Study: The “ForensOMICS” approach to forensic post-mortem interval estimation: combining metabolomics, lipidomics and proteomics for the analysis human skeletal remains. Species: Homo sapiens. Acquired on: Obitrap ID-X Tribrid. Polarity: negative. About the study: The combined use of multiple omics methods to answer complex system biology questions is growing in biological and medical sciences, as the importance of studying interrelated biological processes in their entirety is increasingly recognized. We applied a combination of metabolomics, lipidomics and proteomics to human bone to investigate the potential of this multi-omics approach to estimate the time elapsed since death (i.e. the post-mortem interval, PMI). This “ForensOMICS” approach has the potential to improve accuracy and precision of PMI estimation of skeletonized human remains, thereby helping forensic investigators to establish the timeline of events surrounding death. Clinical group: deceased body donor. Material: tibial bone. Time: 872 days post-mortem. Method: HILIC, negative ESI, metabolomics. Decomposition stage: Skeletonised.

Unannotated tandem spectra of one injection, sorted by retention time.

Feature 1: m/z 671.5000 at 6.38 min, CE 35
173.409[100.0];173.399[16.0];157.707[8.2];99.485[7.5]
509.829[7.1];279.619[6.9];409.590[6.8];85.311[6.8]
208.815[6.7];106.830[6.4];90.776[6.2];141.770[6.0]

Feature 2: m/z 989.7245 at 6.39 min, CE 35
281.247[100.0];255.231[42.1];871.762[38.1];905.831[37.9]
473.247[34.7];625.765[33.9];724.813[33.3];467.021[32.4]
297.244[32.2];231.148[32.2];418.428[29.7];160.024[29.4]
479.976[29.4];195.810[27.0];136.829[24.6];105.042[21.2]
124.072[20.7]

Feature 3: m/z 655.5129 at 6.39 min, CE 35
284.208[100.0];366.332[89.8];136.862[74.0];294.087[74.0]
200.177[73.7];103.880[69.3]

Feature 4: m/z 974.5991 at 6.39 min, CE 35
860.606[100.0];112.985[50.0];844.636[42.0];281.246[28.9]
653.634[20.2];373.894[19.6];194.796[18.4];235.842[17.2]
169.211[16.4];103.978[14.5];105.846[14.2];112.989[12.2]

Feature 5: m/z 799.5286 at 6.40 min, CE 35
96.959[100.0];799.529[41.3];96.969[17.5];762.109[15.0]
287.988[14.1];175.929[13.1];127.846[10.1];109.019[9.3]

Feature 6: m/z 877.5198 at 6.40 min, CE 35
174.955[100.0];146.960[43.7];699.559[14.7];831.649[14.3]
741.604[10.4];281.247[8.8];118.966[7.5];694.033[4.9]
542.927[4.7];710.752[4.5];380.753[4.3];118.876[3.0]

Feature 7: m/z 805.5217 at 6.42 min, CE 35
627.519[100.0];281.247[61.3];759.616[53.9];169.122[45.5]
541.373[34.7];253.216[28.2];125.096[27.0];569.403[26.0]
525.378[24.2];171.102[15.7];187.097[15.0];102.956[12.4]
297.242[10.1];287.149[7.8];243.123[7.4];687.541[6.9]
231.123[6.6];609.510[6.2];283.263[5.8];295.227[5.5]
261.132[4.7];255.232[4.2];219.121[4.0];151.111[4.0]
267.336[3.9];305.159[3.9];141.055[3.9];527.024[3.8]
155.107[3.4];150.859[3.3];341.798[3.3]

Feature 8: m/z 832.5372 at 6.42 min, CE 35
688.544[100.0];786.443[85.7];741.312[39.3];735.997[37.3]
129.975[37.0];609.687[36.2];221.837[34.5];259.878[34.2]
515.204[34.1];224.908[29.8];286.111[28.8];186.017[28.0]
133.119[24.9];148.008[24.3];110.092[23.7]

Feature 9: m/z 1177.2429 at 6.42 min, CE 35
847.357[100.0];944.769[92.2];925.790[84.0];387.217[82.6]
278.919[80.0];307.861[78.4];204.777[78.2];212.231[73.8]
216.057[67.8];120.079[58.5]

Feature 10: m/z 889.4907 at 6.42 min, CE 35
843.629[100.0];281.246[66.9];821.509[45.4];731.388[34.8]
784.479[34.7];868.770[33.3];709.789[31.7];489.003[31.4]
407.698[30.9];720.061[30.2];132.050[22.6];119.876[21.0]
147.869[20.8];114.857[19.9];95.002[13.8]

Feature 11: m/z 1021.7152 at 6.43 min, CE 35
281.247[100.0];295.226[20.1];293.210[14.1];1018.075[11.5]
806.746[10.2];340.282[9.7];916.409[9.2];275.006[8.7]
171.102[8.5];153.091[7.5];124.925[7.5];115.044[6.6]

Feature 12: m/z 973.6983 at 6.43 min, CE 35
843.631[100.0];281.247[91.7];255.232[40.9];766.112[40.0]
795.559[37.3];881.371[34.8];267.081[33.1];361.444[31.3]
181.122[30.7];298.850[29.5];180.141[29.3]

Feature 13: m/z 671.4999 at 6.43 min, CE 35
584.059[100.0];160.987[99.0];308.365[96.6];102.028[94.4]

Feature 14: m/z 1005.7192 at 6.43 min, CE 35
281.247[100.0];295.226[24.3];293.211[21.9];419.419[11.6]
562.509[11.5];314.179[11.2];297.242[11.2];435.187[11.2]
323.313[10.6];324.781[9.8];164.143[9.4];246.973[9.3]
172.994[8.9];144.912[7.8];135.066[7.5];123.996[7.4]
138.833[7.0];110.118[5.6]

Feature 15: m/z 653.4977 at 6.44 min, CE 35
159.853[100.0];322.401[99.8];448.439[92.7];214.880[91.2]

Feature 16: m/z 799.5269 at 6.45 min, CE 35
96.959[100.0];799.528[39.7];96.969[18.6];687.542[14.6]
743.516[6.4];672.450[6.0];433.172[5.5];210.948[5.5]
210.821[5.5];207.095[4.9];170.115[4.9]

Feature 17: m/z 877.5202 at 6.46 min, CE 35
174.955[100.0];146.960[46.6];699.558[9.6];118.965[8.5]
741.608[8.3];831.655[6.9]

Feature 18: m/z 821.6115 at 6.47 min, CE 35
821.612[100.0];281.247[26.0];255.232[26.0];707.542[9.7]
113.024[6.9];227.091[5.5];369.829[5.5];560.094[5.3]
341.876[5.2];257.190[5.1];158.963[4.8];288.316[4.7]
146.041[4.3];144.167[4.1];136.901[3.7];134.867[3.4]
114.083[3.2];103.126[2.8];98.982[2.7];89.876[2.4]

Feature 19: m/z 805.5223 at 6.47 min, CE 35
627.520[100.0];759.616[51.9];281.247[40.3];169.122[36.2]
541.373[24.6];687.544[20.6];102.956[19.4];569.404[16.6]
253.216[13.7];125.096[11.3];171.102[10.9];151.112[6.5]
287.148[6.4];527.395[5.8];295.227[5.6];525.380[5.3]
255.231[5.2];539.351[5.0];747.746[4.8];187.096[4.5]
395.201[4.5];348.125[4.5];401.411[4.4];533.416[4.4]
231.122[4.3];536.633[4.2];431.046[4.1];186.213[3.9]
282.250[3.8];261.133[3.8];279.230[3.6];97.065[3.4]

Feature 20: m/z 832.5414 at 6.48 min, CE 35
688.546[100.0];786.443[53.3];549.858[31.2];629.918[29.0]
129.975[26.6];169.122[25.8];501.201[25.5];545.382[25.5]
193.887[22.8];224.026[22.7];193.897[21.7];189.231[20.6]
129.151[15.5];108.036[15.4];120.099[13.6];109.851[13.3]
98.867[11.5];90.008[10.6]

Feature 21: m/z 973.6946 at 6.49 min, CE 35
795.563[100.0];255.231[93.0];973.687[91.1];281.248[89.5]
671.824[73.3];387.065[60.4];369.974[54.4];200.195[51.7]
262.067[50.6];258.764[48.9];179.008[44.9];109.932[39.9]

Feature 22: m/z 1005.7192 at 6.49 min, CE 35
281.247[100.0];293.211[36.9];295.226[35.7];652.625[16.9]
514.247[16.9];255.232[16.5];864.039[15.8];310.679[15.8]
379.151[15.7];864.915[15.4];519.876[15.1];479.441[15.0]
162.838[12.8];171.102[12.6];127.903[12.3];116.850[9.1]

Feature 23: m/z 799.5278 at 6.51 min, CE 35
96.959[100.0];799.533[49.8];96.969[24.9];281.245[12.4]
630.857[10.5];331.661[9.9];280.279[9.8];168.046[9.1]
616.679[8.5];298.768[8.5];250.972[8.3];279.019[8.0]
213.242[7.7];126.063[6.7];113.131[6.3];98.901[4.5]

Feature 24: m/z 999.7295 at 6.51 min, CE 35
255.231[100.0];295.226[36.5];297.242[14.8];155.107[14.2]
311.221[10.3];171.102[8.8];788.808[7.8];281.245[7.4]
878.376[7.1];651.183[6.9];817.603[6.9];777.987[6.7]
632.561[6.6];520.251[6.5];262.800[6.2];141.027[5.4]
107.856[4.9];132.833[4.7];134.991[4.6];122.929[4.5]

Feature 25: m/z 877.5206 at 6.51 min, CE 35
174.955[100.0];146.960[57.4];809.610[19.4];699.559[12.7]
281.248[11.6];741.601[9.9];255.231[8.2];831.657[7.1]
118.966[4.8];735.449[4.6];782.101[4.2];838.974[4.0]
309.899[3.7];282.092[3.5];182.921[3.1]

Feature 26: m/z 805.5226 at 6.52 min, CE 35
627.521[100.0];759.618[53.0];169.123[27.3];255.232[20.5]
281.248[20.3];279.232[10.9];125.097[10.2];687.543[9.4]
171.102[9.1];541.372[8.2];609.513[8.1];102.956[7.8]
543.385[6.2];283.263[5.3];141.055[5.3];149.060[4.6]
253.216[4.6];261.133[4.6];525.381[4.5];155.107[4.3]
567.389[4.2];227.200[4.2];569.410[4.1];457.880[4.1]
785.226[4.0];566.120[3.9];627.573[3.9];441.842[3.9]
234.918[3.7];552.543[3.5];302.698[3.4];459.208[3.3]
219.896[3.2];213.149[3.2];185.044[3.0]

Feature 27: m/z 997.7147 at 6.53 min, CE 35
255.231[100.0];295.226[30.0];297.242[21.1];281.246[17.5]
894.900[10.3];268.262[10.0];158.978[9.7];178.828[7.6]
117.892[6.5];126.941[6.1];109.865[5.4];109.953[5.3]

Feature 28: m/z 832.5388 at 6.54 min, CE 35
786.444[100.0];688.545[58.7];149.192[48.9];248.130[47.5]
268.010[47.2];590.439[44.4];199.154[42.2];168.871[41.2]
169.124[35.9];137.950[35.5];125.853[31.2];106.941[30.2]
107.930[26.3];103.955[26.2];116.086[25.8]

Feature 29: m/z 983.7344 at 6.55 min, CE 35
255.232[100.0];329.232[32.3];295.227[27.7];297.242[24.0]
603.885[10.3];951.717[10.2];423.231[9.8];378.108[9.6]
281.249[9.3];601.731[9.3];290.689[8.4];207.878[8.3]
374.194[7.7];228.120[7.4];100.084[5.7];113.838[5.0]

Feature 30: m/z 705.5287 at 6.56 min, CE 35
113.025[100.0];705.529[27.9];467.836[23.9];396.133[23.2]
209.149[20.9];579.757[20.5];150.958[19.5];296.096[18.3]

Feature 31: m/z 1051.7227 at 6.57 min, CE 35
112.985[100.0];580.052[61.4];819.659[57.1];470.787[55.5]
697.192[54.0];545.318[52.1];343.727[51.4];237.256[50.0]
606.328[48.7];278.131[47.1];129.146[38.1];131.122[36.7]

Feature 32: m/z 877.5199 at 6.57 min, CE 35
809.611[100.0];174.955[96.9];281.247[68.2];741.604[51.2]
146.960[46.6];831.648[37.9];699.558[36.2];255.232[33.4]
431.348[15.5];346.117[13.9];406.141[12.8];141.066[11.0]
140.093[9.7];127.169[9.6];111.921[8.4];123.018[8.1]

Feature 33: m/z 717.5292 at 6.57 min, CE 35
99.009[100.0];281.249[8.3];223.872[7.3];712.227[7.0]
135.944[6.7];196.922[6.5];188.230[6.3];232.931[6.1]

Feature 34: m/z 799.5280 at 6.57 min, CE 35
96.959[100.0];749.713[50.9];141.880[36.4];104.061[29.2]
113.000[28.1]

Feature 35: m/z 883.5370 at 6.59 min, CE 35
112.985[100.0];687.544[96.0];281.246[94.8];676.313[80.4]
539.043[71.4];147.999[71.0];867.324[69.1];770.802[68.8]
548.477[68.5];650.757[67.3];224.218[60.7];163.017[50.9]
163.804[50.7];174.796[50.4];102.996[45.9];117.968[44.5]
114.865[41.3];97.011[36.9]

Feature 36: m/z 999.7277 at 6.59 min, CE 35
255.231[100.0];295.226[29.3];297.242[26.9];171.102[16.7]
155.107[12.3];311.221[11.7];256.235[9.4];281.247[9.4]
332.125[7.7];279.230[7.7];448.870[7.4];852.287[7.4]
209.118[7.0];198.195[6.7];316.270[6.6];295.918[6.5]
137.096[5.8];134.857[5.2];124.125[4.5];126.909[4.2]

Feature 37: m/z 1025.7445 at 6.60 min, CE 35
281.247[100.0];295.226[43.7];297.242[13.1];155.107[11.7]
279.232[10.7];511.789[9.3];209.117[8.7];763.555[7.8]
822.282[7.7];248.172[7.6];171.101[6.8];139.951[5.1]

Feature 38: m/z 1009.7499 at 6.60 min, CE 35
281.247[100.0];295.227[26.8];329.232[24.6];297.241[22.6]
539.338[10.4];732.478[10.4];945.752[10.0];171.103[8.9]
315.871[8.8];178.859[7.9];206.143[7.7];155.918[7.6]
136.104[7.5]

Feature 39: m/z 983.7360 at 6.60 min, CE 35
255.231[100.0];295.226[37.5];329.231[29.8];297.241[20.5]
281.247[11.1];492.334[9.3];654.471[9.3];311.222[8.2]
345.124[7.6];249.772[7.2];171.101[6.7];215.929[6.6]
173.904[6.2];145.065[5.8];104.132[5.1]

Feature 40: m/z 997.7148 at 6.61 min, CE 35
255.231[100.0];297.242[27.0];295.227[23.7];281.247[14.0]
293.211[10.8];177.908[7.9];147.911[6.9];143.991[6.9]
106.967[6.1];141.997[6.1];103.127[5.5]
